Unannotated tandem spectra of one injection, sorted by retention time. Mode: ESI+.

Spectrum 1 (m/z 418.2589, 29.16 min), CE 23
high (over 50%): [50.486, 83.792, 89.899, 156.201, 255.828]

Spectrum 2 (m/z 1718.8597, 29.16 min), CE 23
high (over 50%): [228.962, 418.090, 540.214, 1037.638, 1194.463, 1276.818]
mid (15 to 50%): [150.420, 169.563, 179.194, 300.774, 436.721, 455.393, 525.697, 568.589, 584.740]

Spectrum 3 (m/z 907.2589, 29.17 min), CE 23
high (over 50%): [120.934, 202.089, 345.028, 437.047, 619.182, 745.936]

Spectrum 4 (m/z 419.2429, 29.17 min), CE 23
high (over 50%): [95.887, 118.017, 122.095, 146.845, 182.960, 202.089, 228.970, 272.934]

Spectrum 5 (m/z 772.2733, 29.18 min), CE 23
high (over 50%): [348.932, 366.910, 396.408, 462.774, 603.119, 748.252]

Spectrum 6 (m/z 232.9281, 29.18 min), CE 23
high (over 50%): [51.939, 53.967]

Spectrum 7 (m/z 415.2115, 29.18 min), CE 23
high (over 50%): [117.133, 141.029, 329.996, 370.429, 378.056]

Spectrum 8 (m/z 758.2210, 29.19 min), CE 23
high (over 50%): [299.062, 429.089]
mid (15 to 50%): [221.085, 239.095, 281.051, 355.069, 359.028, 415.038, 503.108]
low (up to 15%): [90.867, 130.974, 149.045, 156.013, 167.056, 202.089, 225.043, 295.103, 299.082, 341.018, 605.696]

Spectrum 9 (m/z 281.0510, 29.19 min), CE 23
high (over 50%): [228.960, 281.052]
mid (15 to 50%): [68.018, 162.944, 196.877, 202.089, 212.840, 217.115, 228.974, 267.197]

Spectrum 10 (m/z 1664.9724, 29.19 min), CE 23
high (over 50%): [638.904, 691.420, 969.819, 1383.413]

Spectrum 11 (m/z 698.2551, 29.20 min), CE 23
high (over 50%): [228.966]
mid (15 to 50%): [88.978, 98.891, 131.065, 197.850, 198.932, 295.104, 299.061, 366.370, 427.725, 468.907, 535.741, 650.888]

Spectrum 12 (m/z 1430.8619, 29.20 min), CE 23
high (over 50%): [228.963]
mid (15 to 50%): [165.090, 293.296, 301.724, 326.059, 336.317, 952.813, 1005.224]

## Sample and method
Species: Homo sapiens
MS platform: Thermo Orbitrap Exploris 240
Time: 24 hours post infection
Treatment: mock infection
Material: cultured fibroblast cells
Strain: HFF-hTERT fibroblasts
Run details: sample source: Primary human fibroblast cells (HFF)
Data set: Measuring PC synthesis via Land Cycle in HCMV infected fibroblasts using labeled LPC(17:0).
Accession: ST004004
